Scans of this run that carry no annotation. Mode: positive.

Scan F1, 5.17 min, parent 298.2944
MZ RA
113.0948 0.22
129.9678 0.17
137.0217 0.12
141.0672 0.12
150.1484 0.18
156.9842 0.14
161.1406 0.17
163.1146 0.12
164.9548 0.12
165.9737 0.13
177.0067 0.20
195.1131 0.11
219.2134 0.07
239.1587 0.16
239.9195 0.05
250.2564 0.11
257.2402 0.16
264.1128 0.23
264.2454 0.16
279.1134 0.12
280.2613 1.00
281.2220 0.14
281.2705 0.34
283.1643 0.11
284.1598 0.10
296.1631 0.13
296.2830 0.20

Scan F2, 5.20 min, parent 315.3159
MZ RA
84.0744 0.18
98.9715 0.16
107.0761 0.33
146.9948 0.29
154.0950 0.20
199.1420 0.25
207.0975 0.32
221.0358 0.29
224.9360 0.26
227.1621 0.24
228.1951 0.26
231.8533 0.29
241.1167 0.23
253.2210 0.28
254.2460 1.00
255.2496 0.58
268.0469 0.28
273.1342 0.24
277.2046 0.24
278.1762 0.22
278.2194 0.34
278.2426 0.33
279.2301 0.19
280.3279 0.22
281.2584 0.26
292.0162 0.36
313.2107 0.66
313.6615 0.34

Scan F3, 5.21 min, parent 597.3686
MZ RA
110.0724 0.32
133.0833 0.29
135.0970 0.25
144.0729 0.24
145.1019 0.27
158.0204 0.27
167.0648 0.27
168.1030 0.26
171.0366 0.29
171.1381 0.26
185.1171 0.30
190.1246 0.28
195.0571 0.24
206.7738 0.28
220.1029 0.26
222.1389 0.23
239.0720 0.26
246.1112 0.23
277.1745 0.27
302.1863 0.34
314.9631 0.23
447.0234 0.28
477.1058 0.24
481.1352 0.23
481.5456 0.23
583.6690 0.34
595.0030 0.31
595.3474 1.00

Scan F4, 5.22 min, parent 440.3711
MZ RA
95.0862 0.54
113.0911 0.66
124.0757 0.61
148.1163 0.69
166.0862 0.68
171.1251 0.66
172.1367 0.59
175.1499 0.54
189.0422 0.58
199.1221 0.87
265.0802 0.58
283.0633 0.54
287.0887 0.72
291.1290 0.85
303.1731 1.00
313.0975 0.58
344.9229 0.75
355.2670 0.62
363.0855 0.66
378.9933 0.54
379.1638 0.58
400.1515 0.61
419.3579 0.68
422.2769 0.55
426.5243 0.62
437.3149 0.73
438.2719 0.61
438.7602 0.69

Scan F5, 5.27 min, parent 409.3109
MZ RA
163.8322 0.72
174.0747 0.60
177.1153 0.68
199.1338 0.68
223.1282 0.68
245.0576 0.62
261.1586 0.65
264.1937 0.63
269.1497 0.74
275.1082 0.62
279.1201 0.79
287.0691 0.63
303.2951 0.65
307.1892 0.56
319.1844 0.54
323.1288 0.51
335.2278 0.72
338.0175 0.51
345.7151 0.72
351.2752 0.63
352.2808 0.59
353.2563 0.62
361.7187 0.85
366.7093 0.76
382.2517 0.78
389.2482 0.54
392.2458 0.68
407.2419 1.00

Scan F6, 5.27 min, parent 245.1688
MZ RA
131.0090 0.34
149.1016 0.22
168.1396 0.05
178.0568 0.30
189.0563 0.17
204.0248 0.28
205.1393 0.61
206.8515 0.14
209.1567 0.25
211.0833 0.16
214.1461 1.00
216.1502 0.06
223.1342 0.23
242.1100 0.22
243.0430 0.15
243.1175 0.26
243.2292 0.14
243.2851 0.28

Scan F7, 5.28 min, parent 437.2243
MZ RA
129.0663 0.44
135.1134 0.33
139.1168 0.61
149.0918 0.32
197.1252 0.34
209.1533 0.36
215.8780 0.36
225.2168 0.41
251.7445 0.37
264.1321 0.50
266.9243 0.37
280.3148 0.34
290.2812 0.41
310.2426 0.32
325.2069 0.34
327.1978 0.32
339.2111 0.46
347.6900 0.39
352.6878 0.38
354.2256 0.32
371.2428 0.32
375.2799 0.37
390.1870 0.41
396.1534 0.32
420.2313 0.33
429.6586 0.32
435.2693 1.00
435.4989 0.47

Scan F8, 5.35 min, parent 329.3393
MZ RA
114.0731 0.08
118.0847 0.07
135.1108 0.05
137.1285 0.06
141.1615 0.06
153.0221 0.05
161.1251 0.05
177.0434 0.07
190.1328 0.06
213.0448 0.06
226.2210 0.11
236.2036 0.06
237.1864 0.09
257.2172 0.06
258.9596 0.09
260.1555 0.08
268.2310 0.12
268.2624 1.00
268.3204 0.07
269.2649 0.15
271.1214 0.08
279.2192 0.06
307.1536 0.10
313.2736 0.06
314.1830 0.06
327.1459 0.06
327.1865 0.08
327.2263 0.07

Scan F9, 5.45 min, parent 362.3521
MZ RA
131.0862 0.55
136.9236 0.71
201.1663 0.80
225.1419 0.62
232.0700 0.52
257.1982 0.72
261.0649 0.52
286.2128 0.82
291.1868 0.65
295.1737 0.52
297.1738 0.45
299.0981 1.00
305.1068 0.52
306.1223 0.63
323.1747 0.86
328.6573 0.63
331.6840 0.85
332.1300 0.63
341.1267 0.60
344.2397 0.51
344.3357 0.63
345.3187 0.62
346.1772 0.31
347.1295 0.45
356.6940 0.46
360.2169 0.48
360.3680 0.78
362.3524 0.51

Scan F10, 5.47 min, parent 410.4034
MZ RA
108.0772 0.29
109.0705 0.26
122.0997 0.47
145.0972 0.39
179.0724 0.54
202.9769 0.42
224.1964 0.46
228.2372 0.39
229.0437 0.45
229.7460 0.31
231.1720 0.41
241.2032 0.45
241.2280 0.25
247.0176 0.38
251.2172 0.24
257.1919 0.55
273.1736 0.22
279.1563 0.39
293.1736 0.38
311.1289 0.32
312.2638 0.51
348.1760 0.24
348.2577 0.49
359.3225 0.34
366.1792 0.23
371.1735 0.23
375.2835 0.39
389.1966 1.00

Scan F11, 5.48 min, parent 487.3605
MZ RA
130.9997 0.62
136.9190 0.19
145.0564 0.23
149.0112 0.18
152.9730 0.16
155.1071 0.17
171.1044 0.18
177.1124 0.17
180.1392 0.17
188.0613 0.18
189.1573 0.21
199.1683 0.24
209.1502 0.21
228.1560 0.24
237.1498 0.19
239.8822 0.17
282.2705 0.21
293.2349 0.19
327.2195 0.21
356.7242 0.23
397.1507 1.00
398.1550 0.22
429.2994 0.17
435.3199 0.16
443.1946 0.16
447.2300 0.16
484.3232 0.17
485.2521 0.20

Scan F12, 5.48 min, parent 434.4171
MZ RA
99.8982 0.45
136.9237 0.39
154.9324 0.39
170.0595 0.47
172.1342 0.47
209.1531 0.38
213.1264 0.39
228.9651 0.37
237.1468 0.41
241.1167 0.55
243.1606 0.48
281.2450 0.42
284.2299 0.37
284.2836 0.40
285.2956 0.43
305.1083 0.44
328.1021 0.40
343.0408 0.43
356.2545 0.37
364.1471 0.86
369.1365 0.46
395.1476 0.74
397.1532 1.00
410.1743 0.39
415.2589 0.38
417.3841 0.50
418.9183 0.39
425.2802 0.44

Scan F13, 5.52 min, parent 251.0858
MZ RA
125.0554 0.95
136.0286 1.00
174.1638 0.29
176.8636 0.11
209.0294 0.43
235.2108 0.98
249.1335 0.75
249.2120 0.77

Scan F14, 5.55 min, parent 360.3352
MZ RA
132.0992 0.92
136.9191 0.35
149.0578 1.00
150.0654 0.45
214.9404 0.27
231.0632 0.46
253.0755 0.39
255.2348 0.42
298.2695 0.44
311.0501 0.06
322.1599 0.36
323.1823 0.46
340.2050 0.46
341.2079 0.46
344.3102 0.44
345.2118 0.40

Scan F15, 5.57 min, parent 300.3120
MZ RA
121.1013 0.10
125.1356 0.12
127.1517 0.13
132.9959 0.09
135.1250 0.10
136.1077 0.08
159.0079 0.09
171.0005 0.08
173.0966 0.08
207.1750 0.08
221.2238 0.09
221.8102 0.11
223.0004 0.11
227.2014 0.08
240.2278 0.07
252.1900 0.14
252.2717 0.14
253.8234 0.11
254.2484 0.10
254.7437 0.10
263.2400 0.10
264.2669 0.40
265.2719 0.08
281.2587 0.11
282.2774 1.00
283.1643 0.10
283.2833 0.31
298.0601 0.13

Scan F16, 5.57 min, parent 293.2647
MZ RA
93.8736 0.08
101.9476 0.11
108.9605 0.07
110.0100 0.10
114.8377 0.05
115.8723 0.04
119.0840 0.07
122.0691 0.08
142.1220 0.09
154.1545 0.04
160.1317 1.00
161.0572 0.05
161.1332 0.31
169.9222 0.07
179.1126 0.09
237.1685 0.07
251.0702 0.10
253.0757 0.07
259.1940 0.08
273.2167 0.09
274.2161 0.08
277.2380 0.10
291.0922 0.07
291.1534 0.10

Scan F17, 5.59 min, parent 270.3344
MZ RA
115.9387 0.78
140.1093 1.00
153.1210 0.15
158.1879 0.70
160.1292 0.72
196.8042 0.78
228.2707 0.60
232.2114 0.57
233.2193 0.67
236.1492 0.70
239.2450 0.65

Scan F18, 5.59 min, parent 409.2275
MZ RA
77.8705 0.63
125.0600 0.58
150.0631 0.85
233.9189 0.66
246.0463 0.53
257.1572 0.61
286.9478 0.66
292.1459 0.73
297.0167 0.71
301.0438 0.86
309.1667 0.78
316.2367 1.00
333.2160 0.56
335.2207 0.69
338.7571 0.63
347.1673 0.56
347.6792 0.71
348.1469 0.68
363.7238 0.64
366.1989 0.86
367.1859 0.58
389.1698 0.71
390.1284 0.98
390.3253 0.80
391.8835 0.80
407.1135 0.54
407.1657 0.53
407.2300 0.64

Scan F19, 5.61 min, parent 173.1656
MZ RA
96.0455 0.20
115.0318 0.94
125.0910 1.00
128.9917 0.80
130.0017 0.49
130.1220 0.80
132.1022 0.78
156.1250 0.82
158.1157 0.88
159.0756 0.78

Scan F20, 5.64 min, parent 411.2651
MZ RA
107.0823 0.59
190.1713 0.44
221.1524 0.56
238.0977 0.84
239.1983 0.56
251.1288 0.43
290.7048 0.50
311.1261 0.61
315.2353 0.40
319.1479 0.63
319.2763 0.74
323.0389 0.73
327.1470 0.63
343.1218 0.47
345.1523 0.60
347.0183 1.00
348.9525 0.66
351.2164 0.60
353.2595 0.51
389.1769 0.63
391.1739 0.44
393.2509 0.70
393.3417 0.61
394.2698 0.44
399.4077 0.57
407.7152 0.60
409.1938 0.76
409.2296 0.80

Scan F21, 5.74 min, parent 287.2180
MZ RA
123.0823 0.83
134.1755 0.65
142.1183 0.88
144.0967 0.74
176.0306 0.83
191.9730 0.95
193.9995 0.60
197.1527 0.64
207.2146 1.00
211.0538 0.69
253.1352 0.83
258.1083 0.83
264.7141 0.43
267.1903 0.64
268.2714 0.83
270.2177 0.79
271.1377 0.74
271.2042 0.86
272.7228 0.64
276.1614 0.17
279.1227 0.76
285.2941 0.69

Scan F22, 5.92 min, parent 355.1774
MZ RA
135.0113 0.30
135.1177 0.31
142.9378 0.32
146.0382 0.28
147.1104 0.27
151.1470 0.21
225.1058 0.30
237.1495 0.26
246.2578 0.25
256.2827 0.21
261.2190 0.20
269.2469 0.17
273.7656 0.17
293.2106 0.26
295.6830 0.22
296.2921 1.00
297.2902 0.20
303.2284 0.20
313.1802 0.40
314.1864 0.21
315.1784 0.21
321.2347 0.19
331.1945 0.45
338.3305 0.27
348.2312 0.19
352.2499 0.25
353.1656 0.18
353.3077 0.23

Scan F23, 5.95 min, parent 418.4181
MZ RA
102.0881 0.91
166.0529 0.38
227.1230 0.26
256.0663 0.25
266.1927 0.26
268.3075 0.32
289.1392 0.28
294.2136 0.20
305.1550 0.21
312.3272 1.00
313.3246 0.26
325.1490 0.28
327.1904 0.23
335.1616 0.31
343.1364 0.25
346.1216 0.28
356.1529 0.29
357.2504 0.33
373.1812 0.30
387.7686 0.30
391.2052 0.25
391.2367 0.26
399.3399 0.25
400.7769 0.41
412.1958 0.28
415.8037 0.31
416.2542 0.26
416.2999 0.40

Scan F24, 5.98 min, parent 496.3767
MZ RA
102.0760 0.63
104.1071 0.57
124.9506 0.57
136.9212 0.45
145.0179 0.45
146.0887 0.53
151.0467 0.62
155.0975 0.55
188.0966 0.45
221.1261 0.60
232.2471 0.45
239.1427 0.42
295.3307 0.47
308.1624 0.53
318.2491 0.51
326.2514 0.61
360.1864 0.55
383.1617 0.52
417.2494 1.00
435.9632 0.43
451.3042 0.52
453.2977 0.46
460.2903 0.42
476.2627 0.58
493.2983 0.70
493.4884 0.69
494.2487 0.49
494.2776 0.60

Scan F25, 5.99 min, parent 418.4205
MZ RA
107.8991 0.89
146.0933 0.92
146.1174 0.69
161.1299 0.53
166.1269 0.90
205.2253 0.76
217.1100 0.68
241.9233 0.73
260.7782 0.55
261.0128 0.77
268.2939 1.00
277.1375 0.63
280.2939 0.56
289.1454 0.73
294.3222 0.63
306.2330 0.60
315.1639 0.73
325.9706 0.76
340.2113 0.60
356.3595 0.58
372.1163 0.89
383.2625 0.63
383.7925 0.74
388.2970 0.81
395.2375 0.73
396.2788 0.56
401.3938 0.94
416.3712 0.58

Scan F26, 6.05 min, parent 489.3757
MZ RA
124.0802 0.82
130.0424 0.80
149.0941 0.76
172.0924 0.76
176.1258 0.80
181.1556 1.00
222.9108 0.98
225.1329 0.80
227.1980 0.78
247.0863 0.80
249.1930 0.75
271.0298 0.84
339.8157 0.78
346.1476 0.76
354.1016 0.82
364.2394 0.82
378.2152 0.76
384.1561 0.76
401.1715 0.78
401.8654 0.75
406.2097 0.93
419.1773 0.75
419.3418 0.85
436.3626 0.82
452.2733 0.76
454.3029 0.80
464.7633 0.95
470.3057 0.84

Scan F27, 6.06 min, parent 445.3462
MZ RA
95.0843 0.51
102.0663 0.67
107.0884 0.76
133.0898 0.50
146.0913 0.89
203.8510 0.72
207.7882 0.96
217.1105 0.53
255.9645 0.71
263.0494 0.56
278.2060 0.53
279.2293 0.76
283.7469 0.53
297.1738 0.50
349.7894 0.54
362.2523 0.65
365.1363 1.00
374.3933 0.50
374.9788 0.53
384.1834 0.56
390.4617 0.49
402.1806 0.54
425.1857 0.69
426.2903 0.54
430.0541 0.53
437.9021 0.53
443.2406 0.61
443.3304 0.76

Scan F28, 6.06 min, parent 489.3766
MZ RA
102.0651 0.86
133.0875 0.52
171.1017 0.59
209.1185 0.59
213.1786 0.49
221.1405 0.49
232.1139 0.61
270.8726 0.60
287.9933 0.48
330.0550 0.61
331.1949 0.49
344.6940 0.57
365.1426 0.71
371.2193 0.50
373.1736 0.48
395.3611 0.67
397.2192 0.50
401.1584 0.51
406.1675 1.00
407.4460 0.66
424.1878 0.73
428.1454 0.48
429.2951 0.53
444.2677 0.51
453.3295 0.50
469.3188 0.56
486.3792 0.79
486.9456 0.52

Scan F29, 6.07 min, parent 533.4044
MZ RA
102.0640 0.32
124.0817 0.99
133.0850 0.38
146.0914 0.69
177.1075 0.53
182.0621 0.39
188.1049 0.42
190.1137 0.66
199.1210 0.38
208.1268 0.43
210.1173 0.45
212.1338 0.32
222.1420 0.33
227.1966 0.51
236.0477 0.37
268.9730 0.36
279.8282 0.39
286.1387 0.37
287.7265 0.34
298.1627 0.35
302.2556 0.47
328.0262 0.42
358.2103 0.41
364.6953 0.38
364.8360 0.33
369.1364 0.43
433.1301 0.37
531.3601 1.00

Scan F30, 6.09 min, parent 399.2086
MZ RA
95.0823 0.33
142.9376 0.42
177.1095 0.28
190.0119 0.35
215.0303 0.38
215.1354 0.41
217.1015 0.29
231.1655 0.35
255.1624 0.34
268.8584 0.29
283.2596 1.00
293.1118 0.33
296.2933 0.92
297.3021 0.37
297.3690 0.31
299.1528 0.32
301.0835 0.32
307.0977 0.33
309.2357 0.48
312.9565 0.33
319.2762 0.29
357.1461 0.29
359.1295 0.29
380.7191 0.31
387.4195 0.32
390.0248 0.29
396.9768 0.35
397.2901 0.30

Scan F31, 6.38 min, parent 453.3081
MZ RA
135.0090 0.47
135.1154 0.48
136.9258 0.58
149.0842 0.46
155.0722 0.63
162.0230 0.43
187.0907 0.44
198.9451 0.59
199.0952 0.44
199.1220 0.48
204.1521 0.67
227.2017 0.47
228.1986 0.73
237.9991 0.48
265.1513 0.46
333.1313 0.43
338.3019 0.49
353.2179 0.57
369.1512 0.47
378.2302 0.57
389.7026 0.46
417.2980 0.44
420.2384 0.51
424.2950 0.45
424.8077 0.54
451.2683 1.00
451.3663 0.72
451.7354 0.43

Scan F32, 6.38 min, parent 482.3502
MZ RA
102.0639 0.20
109.0974 0.17
115.0764 0.18
126.0854 0.18
133.0857 0.35
144.0751 0.20
146.0935 0.24
155.0994 0.22
177.1095 0.19
227.1985 0.19
232.8874 0.28
242.1495 0.25
244.0832 0.19
244.1947 0.29
255.2369 0.21
265.1383 0.24
283.2621 1.00
284.2625 0.53
337.2339 0.21
384.2960 0.21
387.7956 0.21
402.3500 0.25
403.3591 0.22
407.3410 0.20
411.1173 0.19
411.2989 0.22
418.2458 0.19
441.2730 0.29

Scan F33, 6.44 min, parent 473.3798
MZ RA
115.0746 0.43
119.0862 0.56
121.0707 0.45
124.0795 0.56
133.0840 0.55
134.0906 0.54
159.1234 0.58
177.1090 1.00
177.1630 0.54
187.0804 0.60
188.0944 0.44
210.1187 0.63
227.1996 0.54
232.1295 0.47
236.9908 0.41
277.0989 0.56
282.1907 0.49
314.8367 0.44
316.1765 0.43
322.0565 0.44
371.3236 0.42
407.1295 0.50
411.2275 0.48
428.3604 0.43
456.3676 0.51
466.4045 0.52
471.2851 0.51
471.3819 0.45

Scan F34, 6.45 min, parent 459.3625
MZ RA
103.0538 0.36
124.0782 0.39
133.0923 0.28
146.0943 0.42
151.1450 0.34
154.0780 0.26
159.1134 0.28
188.1026 0.34
210.1216 0.41
223.1579 0.39
254.7215 0.32
261.1940 0.31
287.1534 0.28
291.2383 0.43
314.6637 0.27
325.0312 0.28
326.8493 0.29
375.2416 0.28
399.8142 0.30
411.2074 0.27
413.9319 0.39
414.0938 0.32
440.7854 0.27
442.7387 0.28
447.2265 0.34
457.0693 0.34
457.2771 1.00
457.3316 0.40

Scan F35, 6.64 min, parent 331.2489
MZ RA
77.0540 0.33
91.0513 1.00
137.0003 0.40
153.0959 0.48
160.1287 0.49
171.0781 0.55
187.1370 0.41
191.1769 0.41
198.0619 0.45
214.1004 0.35
237.0913 0.52
239.2442 0.42
241.2662 0.43
253.2175 0.51
270.2471 0.37
285.9398 0.52
293.2004 0.26
302.1619 0.29
309.1028 0.37
312.2950 0.37
313.2148 0.53
313.2734 0.35
321.7164 0.51

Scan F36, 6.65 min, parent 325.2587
MZ RA
90.0565 0.53
121.1032 0.58
124.1200 0.73
171.1052 1.00
185.0602 0.56
187.1180 0.61
192.9559 0.88
210.0864 0.43
210.1615 0.56
228.0987 0.42
236.0812 0.56
247.2489 0.55
250.0984 0.58
250.2558 0.47
253.2588 0.56
259.1550 0.51
265.1514 0.51
275.2726 0.60
275.9929 0.53
277.2175 0.82
284.3437 0.70
285.2707 0.55
295.2179 0.51
296.0015 0.55
297.1324 0.58
300.9594 0.44
316.9511 0.47
323.2497 0.45

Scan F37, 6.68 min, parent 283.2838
MZ RA
101.0013 0.60
120.0871 0.66
135.0346 0.40
149.0164 0.56
177.0594 0.42
219.2123 0.60
222.1361 1.00
225.9878 0.35
231.1992 0.35
240.1473 0.45
240.2800 0.38
262.0370 0.60
267.1582 0.43
281.1315 0.09

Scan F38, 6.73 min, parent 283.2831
MZ RA
111.1145 0.35
127.1087 0.51
135.0413 0.39
198.0730 0.55
212.1943 0.45
222.1119 0.56
240.2239 0.49
240.2607 0.51
241.2738 0.48
247.2377 1.00
249.2177 0.45
268.2647 0.35

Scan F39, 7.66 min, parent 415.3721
MZ RA
75.0082 0.26
95.0823 0.13
96.0902 0.22
97.0952 0.15
109.1099 0.19
128.8966 0.15
131.0700 0.41
137.1357 0.18
164.1095 0.15
169.1212 0.12
205.9333 0.16
207.2348 0.17
211.1696 0.15
249.2463 0.13
267.2669 1.00
268.2781 0.20
283.2690 0.17
284.2565 0.17
341.2944 0.42
342.3077 0.13
350.3440 0.13
383.3411 0.12
398.1754 0.13
409.1105 0.21
411.2911 0.12
413.2617 0.34
413.3195 0.76
413.3816 0.17

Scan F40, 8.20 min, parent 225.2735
MZ RA
100.9789 1.00
116.9170 0.98
159.8423 0.11
184.1373 0.48
186.1278 1.00
191.1824 0.83
197.1730 0.98
223.1460 0.80

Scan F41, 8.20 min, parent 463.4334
MZ RA
95.1339 0.25
117.1172 0.25
125.1623 0.28
133.1102 1.00
133.1436 0.24
134.1192 0.26
139.1794 0.25
151.1380 0.32
177.1462 0.87
195.1677 0.45
221.1910 0.24
222.1956 0.35
239.1962 0.65
240.2043 0.36
249.3062 0.24
261.1982 0.25
311.3599 0.62
312.3619 0.26
313.3704 0.45
318.0373 0.26
357.4057 0.25
378.1803 0.34
397.4116 0.26
419.4600 0.24
421.4807 0.26
449.3361 0.23
461.3552 0.24
463.4383 0.37

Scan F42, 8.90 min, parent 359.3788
MZ RA
107.0719 1.00
108.0688 0.08
127.1514 0.37
158.9624 0.35
186.0850 0.34
249.9851 0.38
253.2841 0.40
267.2880 0.47
297.3268 0.55
321.1777 0.05
341.2918 0.37

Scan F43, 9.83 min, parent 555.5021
MZ RA
143.8478 0.25
173.1191 0.27
215.1317 0.29
249.1918 0.26
271.1695 0.29
284.9167 0.26
286.9581 0.26
290.0896 0.29
314.9900 0.22
328.8903 0.24
351.9984 0.24
352.8838 0.23
367.3092 0.26
374.9077 0.25
430.9068 0.23
441.1711 0.32
464.3365 0.32
466.2467 0.29
474.1524 0.36
524.3484 0.26
529.3183 0.32
552.0264 0.32
552.3878 0.48
552.9030 0.36
553.1328 0.26
553.3762 0.27
553.4268 1.00
553.9255 0.29

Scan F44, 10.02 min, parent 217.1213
MZ RA
96.9304 0.75
101.0647 0.66
134.9992 0.81
183.0183 1.00

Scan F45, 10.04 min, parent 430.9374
MZ RA
158.9693 0.49
226.9547 0.86
227.9559 0.45
243.9386 0.37
261.1212 0.39
265.9706 0.40
294.9292 0.41
294.9634 0.45
296.8977 0.35
311.2744 0.42
311.3060 0.24
329.2509 0.35
361.0954 0.22
362.9221 1.00
383.3273 0.50
387.2062 0.42
428.3612 0.32
429.1378 0.57
429.2307 0.38
429.3214 0.36

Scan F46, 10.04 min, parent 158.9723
MZ RA
90.9744 0.42
101.9489 0.51
103.9519 0.52
131.0513 0.57
146.0857 1.00
146.8274 0.11
147.0252 0.14
153.1715 0.68

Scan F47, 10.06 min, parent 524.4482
MZ RA
135.0015 0.71
205.0878 0.49
221.7790 0.47
241.8018 0.72
256.1987 0.60
257.2484 0.49
285.2194 0.75
305.1464 0.54
314.2414 0.75
317.1551 0.51
343.2084 0.44
344.2636 0.90
373.3330 0.59
408.9153 0.46
456.3515 0.68
459.2726 0.44
480.9364 0.49
498.6100 0.71
509.3996 0.62
517.3174 0.50
521.4265 0.65
521.9888 1.00
522.3586 0.99
522.5859 0.71
522.7907 0.65

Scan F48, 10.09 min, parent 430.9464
MZ RA
158.9596 0.60
208.9367 0.26
224.9323 0.19
226.9502 1.00
227.9570 0.24
311.2965 0.16
354.2392 0.06
363.0506 0.13
375.2168 0.19
428.3173 0.23
429.2033 0.15
429.3187 0.13

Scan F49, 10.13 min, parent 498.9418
MZ RA
136.1091 0.19
144.9287 0.18
158.9643 0.43
215.1288 0.18
226.9512 1.00
227.1970 0.19
228.9449 0.23
269.1872 0.19
293.9939 0.16
294.9431 0.17
313.3110 0.16
317.2085 0.16
362.1139 0.17
362.9248 0.18
367.2063 0.05
385.1769 0.14
391.3098 0.08
428.9509 0.11
430.9110 0.18
439.9347 0.17
451.2053 0.09
458.9446 0.38
477.9779 0.23
496.2668 0.21
497.2249 0.17
497.2737 0.12
497.3119 0.24
497.3780 0.27

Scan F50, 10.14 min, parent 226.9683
MZ RA
90.9847 0.67
140.9941 0.60
142.0690 0.63
145.0880 0.82
151.1159 1.00
182.0847 0.70
184.9560 0.75
184.9966 0.80
195.1309 0.72
198.1147 0.87
211.1281 0.53
214.0298 0.68
225.0604 0.92
225.1142 0.60

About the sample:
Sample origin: Homo sapiens
MS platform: maXis
Method: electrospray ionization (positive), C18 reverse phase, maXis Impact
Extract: ethanol-water (1:1)
Clinical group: healthy
Material: skin swab
Project: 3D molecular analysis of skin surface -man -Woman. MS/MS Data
